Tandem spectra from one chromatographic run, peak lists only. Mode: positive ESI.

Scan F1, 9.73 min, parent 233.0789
Peak m/z | Int.
139.379 | 15.32
231.048 | 12.26
233.080 | 100.00

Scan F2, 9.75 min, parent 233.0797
Peak m/z | Int.
232.212 | 14.11
232.979 | 21.01
233.045 | 46.39
233.079 | 100.00
233.159 | 10.66

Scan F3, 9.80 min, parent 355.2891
Peak m/z | Int.
168.909 | 100.00
303.163 | 68.74
353.059 | 59.40
353.115 | 53.14
353.191 | 71.92

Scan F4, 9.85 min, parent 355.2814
Peak m/z | Int.
195.122 | 15.10
199.216 | 18.52
218.073 | 11.40
222.040 | 11.11
266.137 | 13.96
301.056 | 12.54
308.100 | 12.82
314.179 | 13.96
355.283 | 100.00

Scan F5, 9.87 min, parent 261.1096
Peak m/z | Int.
120.038 | 85.24
160.042 | 63.94
179.097 | 54.11
189.043 | 100.00
220.235 | 29.51
246.889 | 29.51

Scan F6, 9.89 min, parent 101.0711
Peak m/z | Int.
101.052 | 27.27
101.073 | 100.00
101.171 | 8.08

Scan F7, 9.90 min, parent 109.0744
Peak m/z | Int.
109.049 | 19.76
109.077 | 100.00

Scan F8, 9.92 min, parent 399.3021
Peak m/z | Int.
230.900 | 11.09
244.853 | 7.01
262.873 | 10.70
284.819 | 7.78
328.997 | 6.03
337.098 | 25.10
344.196 | 12.65
396.258 | 4.28
397.286 | 9.73
399.306 | 100.00

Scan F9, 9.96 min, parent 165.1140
Peak m/z | Int.
107.050 | 70.31
124.091 | 50.00
131.957 | 79.65
137.968 | 92.14
142.957 | 56.25
148.093 | 89.00
162.012 | 100.00

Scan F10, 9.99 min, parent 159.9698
Peak m/z | Int.
97.949 | 24.65
97.971 | 24.17
98.047 | 5.69
106.986 | 31.27
118.965 | 28.91
141.943 | 21.33
141.961 | 52.15
148.959 | 29.39
152.964 | 27.95
159.970 | 100.00

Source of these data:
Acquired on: maXis
Method: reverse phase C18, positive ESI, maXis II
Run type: blank
Title: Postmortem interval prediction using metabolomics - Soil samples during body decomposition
